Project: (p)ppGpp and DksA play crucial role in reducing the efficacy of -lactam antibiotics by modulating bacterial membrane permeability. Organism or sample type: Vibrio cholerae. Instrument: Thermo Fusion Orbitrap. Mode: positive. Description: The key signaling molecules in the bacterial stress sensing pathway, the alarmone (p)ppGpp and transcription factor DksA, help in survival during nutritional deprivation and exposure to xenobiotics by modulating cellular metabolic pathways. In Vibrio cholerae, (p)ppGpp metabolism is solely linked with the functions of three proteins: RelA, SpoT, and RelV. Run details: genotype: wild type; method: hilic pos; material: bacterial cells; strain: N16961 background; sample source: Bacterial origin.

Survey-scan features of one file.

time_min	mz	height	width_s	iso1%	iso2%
7.63	336.7745	1.7e4	20	-	-
7.63	376.2596	1.6e4	135	-	-
7.63	260.8498	1.6e4	20	-	-
7.63	318.8084	1.5e4	18	-	-
7.63	322.8321	1.2e4	21	-	-
7.63	364.8428	1.1e4	20	-	-
7.63	242.9045	1.0e4	21	-	-
7.63	196.8700	9.5e3	20	-	-
7.63	298.8710	8.6e3	36	-	-
7.63	544.7397	8.2e3	11	-	-
7.63	289.1412	8.1e3	202	-	-
7.63	358.8217	8.0e3	14	-	-
7.63	101.0711	6.4e3	18	-	-
7.66	162.8995	5.5e4	60	-	-
7.66	96.9219	5.4e4	82	-	-
7.66	127.1231	4.3e4	51	-	-
7.66	282.8397	3.5e4	32	-	-
7.66	218.8600	2.8e4	36	-	-
7.66	340.7983	2.4e4	28	-	-
7.66	111.0554	2.3e4	98	-	-
7.66	98.9190	2.2e4	59	-	-
7.66	234.8913	2.0e4	34	-	-
7.66	278.8158	1.8e4	25	-	-
7.66	348.0705	1.4e4	53	-	-
7.66	296.3061	1.3e4	41	-	-
7.66	334.7824	1.3e4	36	-	-
7.66	302.8423	1.2e4	14	-	-
7.66	270.8026	1.1e4	34	-	-
7.66	398.7567	1.1e4	21	-	-
7.66	400.7542	1.0e4	16	-	-
7.66	79.9899	1.0e4	55	-	-
7.66	148.6567	9.5e3	78	-	-
7.66	227.2230	8.9e3	163	-	-
7.66	548.7816	8.6e3	16	-	-
7.66	220.8575	6.8e3	27	-	-
7.66	247.0938	6.8e3	39	-	-
7.66	141.1136	6.4e3	55	-	-
7.66	537.1660	6.1e3	50	-	-
7.69	332.7851	2.4e4	32	-	-
7.69	195.1225	1.0e4	14	-	-
7.69	129.1387	9.0e3	144	-	-
7.69	374.7955	8.8e3	32	-	-
7.69	284.8377	8.5e3	41	-	-
7.69	402.7987	8.0e3	27	-	-
7.69	356.8296	7.8e3	32	-	-
7.69	344.8401	7.5e3	21	-	-
7.69	334.3034	7.2e3	114	-	-
7.69	424.7807	7.2e3	16	-	-
7.69	376.7750	7.0e3	25	-	-
7.69	390.7437	6.5e3	11	-	-
7.72	215.2230	7.0e4	186	-	-
7.72	350.7512	1.7e4	36	-	-
7.72	318.8163	1.1e4	39	-	-
7.72	414.7308	9.7e3	44	-	-
7.72	399.1447	9.2e3	21	-	-
7.72	416.7284	8.8e3	27	-	-
7.72	476.7313	7.7e3	28	-	-
7.72	478.7288	7.2e3	25	-	-
7.72	554.7056	6.7e3	48	-	-
7.72	450.7076	6.3e3	36	-	-
7.72	440.7548	5.7e3	20	-	-
7.75	274.8265	3.3e4	51	-	-
7.75	216.8679	2.8e4	135	-	-
7.75	158.9220	2.7e4	64	-	-
7.75	115.0503	1.1e4	291	-	-
7.75	312.7952	9.2e3	32	-	-
7.75	256.8339	7.7e3	46	-	-
7.75	538.7317	7.5e3	34	-	-
7.75	218.8660	7.0e3	75	-	-
7.75	300.8117	6.8e3	50	-	-
7.75	382.7961	6.1e3	27	-	-
7.78	292.7926	3.2e4	48	-	-
7.78	156.0768	2.7e4	101	-	-
7.78	294.7899	2.1e4	55	-	-
7.78	352.7484	2.0e4	36	-	-
7.78	138.0663	1.8e4	121	-	-
7.78	316.8370	1.8e4	37	-	-
7.78	276.8238	1.4e4	46	-	-
7.78	212.8440	9.6e3	37	-	-
7.78	452.7049	8.5e3	34	-	-
7.78	235.1904	8.2e3	18	-	-
7.78	318.8347	7.6e3	28	-	-
7.78	564.7553	7.6e3	20	-	-
7.78	344.2658	7.4e3	16	-	-
7.81	210.8469	1.6e4	41	-	-
7.81	268.8055	1.1e4	34	-	-
7.81	216.2264	9.6e3	130	-	-
7.81	390.7695	9.2e3	51	-	-
7.81	230.8101	7.3e3	82	-	-
7.81	410.7070	7.1e3	20	-	-
7.81	380.8167	7.0e3	14	-	-
7.81	342.7381	6.4e3	12	-	-
7.81	199.0012	6.4e3	48	-	-
7.81	502.7548	6.2e3	21	-	-
7.84	358.9801	2.1e4	247	-	-
7.84	344.7353	7.0e3	37	-	-
7.84	447.1171	6.6e3	16	-	-
7.84	296.7875	5.9e3	28	-	-
7.87	101.0962	8.5e3	314	-	-
7.87	247.1653	8.0e3	36	-	-
7.87	432.7023	8.0e3	44	-	-
7.87	252.8575	7.8e3	51	-	-
7.87	354.7459	7.6e3	30	-	-
7.87	576.6876	6.6e3	27	-	-
7.87	288.7740	6.4e3	43	-	-
7.87	236.8886	6.3e3	30	-	-
7.87	138.9195	6.2e3	16	-	-
7.87	278.8810	6.0e3	27	-	-
7.87	75.0999	6.0e3	23	-	-
7.90	426.6811	9.5e3	41	-	-
7.90	358.7698	9.4e3	67	-	-
7.90	116.0529	9.1e3	220	-	-
7.90	143.0816	6.3e3	14	-	-
7.90	314.8449	6.0e3	21	-	-
7.93	298.8136	2.1e4	257	-	-
7.93	356.7722	1.7e4	48	-	-
7.93	348.7591	1.6e4	51	-	-
7.93	297.0582	1.3e4	178	-	-
7.93	195.1227	1.3e4	18	-	-
7.93	330.7665	1.0e4	46	-	-
7.93	358.7121	9.2e3	43	-	-
7.93	428.0369	8.8e3	114	-	-
7.93	418.7726	7.8e3	43	-	-
7.93	552.6613	7.5e3	14	-	-
7.93	290.8132	7.4e3	43	-	-
7.93	514.7052	7.0e3	21	-	-
7.93	122.0965	6.2e3	32	-	-
7.93	248.1857	6.2e3	66	-	-
7.93	556.7030	6.0e3	14	-	-
7.93	428.6784	5.9e3	23	-	-
7.96	152.0918	1.8e4	7	-	-
7.96	286.7767	1.6e4	55	-	-
7.96	254.8365	1.6e4	53	-	-
7.96	430.7048	6.9e3	50	-	-
7.96	492.7051	6.7e3	48	-	-
7.99	152.8883	1.4e4	131	-	-
7.99	392.7671	7.3e3	41	-	-
7.99	294.8549	6.9e3	39	-	-
7.99	260.8578	6.5e3	41	-	-
7.99	494.7026	6.3e3	21	-	-
7.99	95.0605	6.1e3	43	-	-
8.01	234.8339	2.4e4	227	-	-
8.01	284.7794	1.7e4	64	-	-
8.01	350.7566	1.1e4	60	-	-
8.01	370.7198	9.5e3	124	-	-
8.01	442.6549	9.2e3	46	-	-
8.01	308.7845	7.3e3	114	-	-
8.01	306.2428	7.3e3	421	-	-
8.01	191.1278	6.5e3	67	-	-
8.04	196.8779	5.8e4	119	-	-
8.04	270.8105	2.0e4	75	-	-
8.04	250.8653	1.6e4	629	-	-
8.04	236.8315	1.0e4	215	-	-
8.04	278.9555	9.4e3	59	-	-
8.04	312.7615	9.1e3	440	-	-
8.04	242.2843	8.4e3	293	-	-
8.04	374.7438	8.2e3	279	-	-
8.04	500.6138	6.3e3	30	-	-
8.04	73.0650	6.3e3	69	-	-
8.07	83.0605	2.6e4	266	-	-
8.07	148.0605	2.3e4	48	-	-
8.07	133.1336	1.9e4	36	-	-
8.07	368.7224	1.9e4	53	-	-
8.07	366.7250	1.6e4	62	-	-
8.07	112.0507	1.5e4	433	-	-
8.07	392.7489	7.8e3	53	-	-
8.07	484.2543	7.6e3	163	-	-
8.07	362.7067	7.6e3	32	-	-
8.07	466.6815	7.0e3	46	-	-
8.07	542.6113	6.4e3	39	-	-
8.07	185.1172	5.7e3	21	-	-
8.10	132.1020	1.8e4	758	-	-
8.10	328.7691	1.3e4	50	-	-
8.10	394.7463	7.9e3	69	-	-
8.10	402.7018	7.1e3	32	-	-
8.10	167.1067	6.2e3	20	-	-
8.13	308.7665	2.8e4	462	-	-
8.13	302.7456	1.1e4	124	-	-
8.13	137.0459	8.3e3	243	-	-
8.13	504.6555	6.4e3	25	-	-
8.13	568.6352	6.3e3	39	-	-
8.13	336.7879	6.2e3	34	-	-
8.13	530.6793	6.1e3	51	-	-
8.13	143.0816	5.9e3	48	-	-
8.16	214.8499	1.7e4	89	-	-
8.16	332.8109	1.4e4	83	-	-
8.16	468.6789	8.1e3	131	-	-
8.16	580.7295	6.4e3	44	-	-
8.19	304.7428	1.6e4	101	-	-
8.19	372.7462	1.4e4	234	-	-
8.19	306.7872	1.1e4	99	-	-
8.19	406.7436	9.0e3	240	-	-
8.19	355.0116	6.7e3	64	-	-
8.19	520.6293	6.6e3	9	-	-
8.22	277.2653	2.4e4	199	-	-
8.22	272.8080	8.9e3	154	-	-
8.22	290.2690	8.4e3	348	-	-
8.25	290.8004	2.8e4	307	-	-
8.25	404.6991	9.9e3	48	-	-
8.25	408.7229	9.6e3	34	-	-
8.25	380.6725	9.2e3	89	-	-
8.25	378.6751	8.7e3	222	-	-
8.25	228.8130	6.9e3	44	-	-
8.25	331.0450	6.5e3	50	-	-
8.28	174.8960	5.2e4	234	-	-
8.28	346.7404	1.3e4	176	-	-
8.28	198.8760	1.1e4	66	-	-
8.28	251.9811	1.0e4	233	-	-
8.28	444.6525	8.1e3	12	-	-
8.28	161.1285	7.7e3	7	-	-
8.28	200.1839	7.6e3	106	-	-
8.28	122.0894	7.3e3	43	-	-
8.28	142.0863	7.0e3	121	-	-
8.31	306.7400	9.2e3	89	-	-
8.31	168.1231	7.0e3	43	-	-
8.31	127.0503	6.7e3	12	-	-
8.31	418.6757	6.1e3	37	-	-
8.31	508.6793	5.9e3	14	-	-
8.31	123.0846	5.9e3	14	-	-
8.34	394.2895	2.4e4	165	-	-
8.34	213.2074	1.0e4	194	-	-
8.34	306.2640	6.1e3	55	-	-
8.34	143.1068	5.8e3	12	-	-
8.34	132.1496	5.7e3	27	-	-
8.37	292.7979	1.2e4	330	-	-
8.37	145.0972	7.0e3	83	-	-
8.37	118.0652	6.9e3	41	-	-
8.37	556.7030	6.2e3	37	-	-
8.37	101.0711	6.1e3	112	-	-
8.37	137.1074	5.9e3	53	-	-
8.37	126.0551	5.7e3	27	-	-
8.40	310.7639	2.1e4	421	-	-
8.40	133.0972	1.3e4	18	-	-
8.40	195.1229	1.1e4	51	-	-
8.40	137.0652	7.7e3	106	-	-
8.40	128.1071	6.6e3	59	-	-
8.43	145.1336	1.1e4	23	-	-
8.43	352.7618	6.4e3	14	-	-
8.46	176.8941	8.8e3	60	-	-
8.46	452.6077	7.9e3	16	-	-
8.46	408.7410	7.3e3	62	-	-
8.46	322.7612	7.0e3	252	-	-
8.49	298.9546	1.3e4	11	-	-
8.49	223.0246	1.2e4	12	-	-
8.49	309.2274	7.5e3	588	-	-
8.49	73.0843	7.2e3	55	-	-
8.49	336.9494	6.9e3	14	-	-
8.49	446.1201	6.3e3	69	-	-
8.49	323.2986	6.1e3	39	-	-
8.52	89.1075	7.3e4	158	-	-
8.52	128.0707	2.7e4	16	-	-
8.52	296.9572	2.2e4	12	-	-
8.52	280.9833	2.1e4	14	-	-
8.52	207.0506	1.4e4	11	-	-
8.52	282.9807	9.4e3	9	-	-
8.52	265.0093	8.4e3	14	-	-
8.52	263.0172	7.5e3	7	-	-
8.52	372.8871	7.2e3	7	-	-
8.52	185.0687	7.0e3	9	-	-
8.52	430.8457	6.8e3	9	-	-
8.52	101.1075	6.6e3	28	-	-
8.52	338.9420	6.5e3	9	-	-
8.55	84.0809	7.7e4	16	-	-
8.55	99.0918	2.4e4	16	-	-
8.55	100.0758	2.0e4	238	-	-
8.55	115.0867	1.5e4	103	-	-
8.55	354.9157	1.3e4	12	-	-
8.55	85.0650	1.1e4	11	-	-
8.55	356.9131	1.1e4	11	-	-
8.55	282.2793	6.6e3	64	-	-
8.58	176.1160	7.1e3	9	-	-
8.58	310.8289	6.6e3	30	-	-
8.61	127.0979	7.5e4	14	-	-
8.61	70.0653	3.2e4	18	-	-
8.61	112.0870	3.1e4	16	-	-
8.61	213.0748	2.3e4	14	-	-
8.61	129.1136	1.7e4	12	-	-
8.61	146.0925	1.5e4	16	-	-
8.61	251.0307	1.3e4	9	-	-
8.61	197.1009	9.4e3	11	-	-
8.64	212.8518	5.6e4	295	-	-
8.64	344.7431	1.3e4	156	-	-
8.64	145.1085	9.9e3	16	-	-
8.64	235.0568	9.3e3	11	-	-
8.64	174.0874	7.8e3	23	-	-
8.64	508.6791	6.8e3	64	-	-
8.64	191.1040	6.4e3	30	-	-
8.64	360.8140	6.2e3	35	-	-
8.64	85.0762	5.9e3	21	-	-
8.67	128.0819	9.3e3	27	-	-
8.67	221.1384	8.4e3	449	-	-
8.67	232.1656	7.2e3	7	-	-
8.70	148.1081	8.0e3	12	-	-
8.70	255.2431	7.5e3	328	-	-
8.70	110.0714	6.9e3	115	-	-
8.70	290.2771	6.4e3	153	-	-
8.72	176.0933	1.3e4	233	-	-
8.72	138.9195	6.8e3	82	-	-
8.72	124.0587	5.8e3	35	-	-
8.75	410.7204	9.9e3	167	-	-
8.75	141.0659	6.8e3	41	-	-
8.75	404.6991	6.8e3	16	-	-
8.75	228.8130	6.5e3	62	-	-
8.78	276.2534	1.1e4	536	-	-
8.78	102.1279	6.1e3	119	-	-
8.78	111.0666	6.1e3	48	-	-
8.78	188.1282	6.1e3	60	-	-
8.81	584.6090	6.0e3	11	-	-
8.84	309.2466	8.0e3	545	-	-
8.84	372.3191	6.4e3	101	-	-
8.87	195.1229	1.2e4	35	-	-
8.87	334.7903	1.1e4	215	-	-
8.87	270.8287	1.1e4	458	-	-
8.87	180.8716	7.7e3	59	-	-
8.87	288.7737	5.7e3	41	-	-
8.90	418.6757	6.7e3	37	-	-
8.93	360.7093	9.2e3	229	-	-
8.93	390.7695	6.4e3	41	-	-
8.93	213.1850	5.9e3	103	-	-
8.93	684.2030	5.7e3	59	-	-
8.96	134.0813	7.2e3	115	-	-
8.96	434.7466	6.7e3	364	-	-
8.96	324.7585	6.5e3	131	-	-
8.96	199.0012	5.9e3	32	-	-
8.96	330.7665	5.7e3	21	-	-
8.96	422.6704	5.7e3	16	-	-
8.99	366.7307	1.1e4	249	-	-
8.99	520.6295	7.6e3	128	-	-
8.99	72.0446	6.5e3	60	-	-
8.99	358.7120	5.9e3	83	-	-
8.99	122.0965	5.8e3	46	-	-
9.08	227.2006	6.3e3	44	-	-
9.08	318.8164	5.9e3	21	-	-
9.11	141.1135	5.9e3	35	-	-
9.14	302.7507	2.4e4	355	-	-
9.14	360.9782	1.2e4	204	-	-
9.14	362.7145	1.0e4	346	-	-
9.14	122.0601	6.4e3	144	-	-
9.14	404.6991	6.1e3	12	-	-
9.14	69.0449	5.9e3	98	-	-
9.17	297.2285	3.1e4	16	-	-
9.17	364.7330	1.3e4	133	-	-
9.17	454.6051	7.6e3	210	-	-
9.17	230.8155	6.2e3	12	-	-
9.17	221.1536	6.1e3	14	-	-
9.17	336.7879	5.8e3	48	-	-
9.20	304.7481	1.1e4	327	-	-
9.20	106.0652	7.0e3	28	-	-
9.23	544.6558	8.3e3	110	-	-
9.23	118.0686	7.1e3	119	-	-
9.23	132.1496	6.3e3	12	-	-
9.26	324.7114	7.8e3	318	-	-
9.26	510.6767	5.9e3	82	-	-
9.26	191.1040	5.9e3	12	-	-
9.29	420.6730	8.4e3	174	-	-
9.29	398.6440	6.7e3	96	-	-
9.29	209.1536	6.6e3	43	-	-
9.32	315.2531	1.0e4	565	-	-
9.32	596.7034	6.5e3	21	-	-
9.32	207.1744	6.0e3	39	-	-
9.35	546.6533	8.7e3	401	-	-
9.35	111.0806	6.1e3	12	-	-
9.35	289.7772	5.9e3	53	-	-
9.35	238.1650	5.8e3	16	-	-
9.38	458.6289	1.0e4	293	-	-
9.38	323.2986	6.1e3	50	-	-
9.38	179.0638	6.0e3	91	-	-
9.38	199.0012	6.0e3	23	-	-
9.41	166.0518	6.8e3	39	-	-
9.41	450.6160	6.8e3	34	-	-
9.41	138.0550	6.4e3	44	-	-
9.43	392.6518	8.9e3	334	-	-
9.43	444.4049	6.6e3	37	-	-
9.43	126.0663	5.7e3	55	-	-
9.46	572.6770	7.8e3	73	-	-
9.52	195.1227	1.2e4	25	-	-
9.55	382.6988	1.6e4	291	-	-
9.55	127.0503	6.1e3	28	-	-
9.55	170.1288	5.8e3	32	-	-
9.55	312.8083	5.7e3	66	-	-
9.58	168.1231	7.7e3	156	-	-
9.61	222.1125	9.9e3	204	-	-
9.61	167.0485	6.7e3	176	-	-
9.64	436.6471	7.9e3	389	-	-
9.64	185.1173	5.8e3	53	-	-
9.67	452.3219	8.6e3	712	-	-
9.67	456.6316	6.5e3	128	-	-
9.67	414.6181	6.2e3	57	-	-
9.67	452.6078	5.9e3	11	-	-
9.70	175.1329	1.7e4	284	-	-
9.70	145.0972	6.5e3	62	-	-
9.73	286.7844	1.9e4	215	-	-
9.73	232.8418	1.8e4	568	-	-
9.73	360.7170	1.2e4	247	-	-
9.73	256.2635	8.5e3	716	-	-
9.73	536.6034	6.6e3	60	-	-
9.73	234.9172	6.6e3	18	-	-
9.76	289.2374	9.3e3	730	-	-
9.76	125.0962	6.5e3	85	-	-
9.79	306.7744	1.9e4	462	-	-
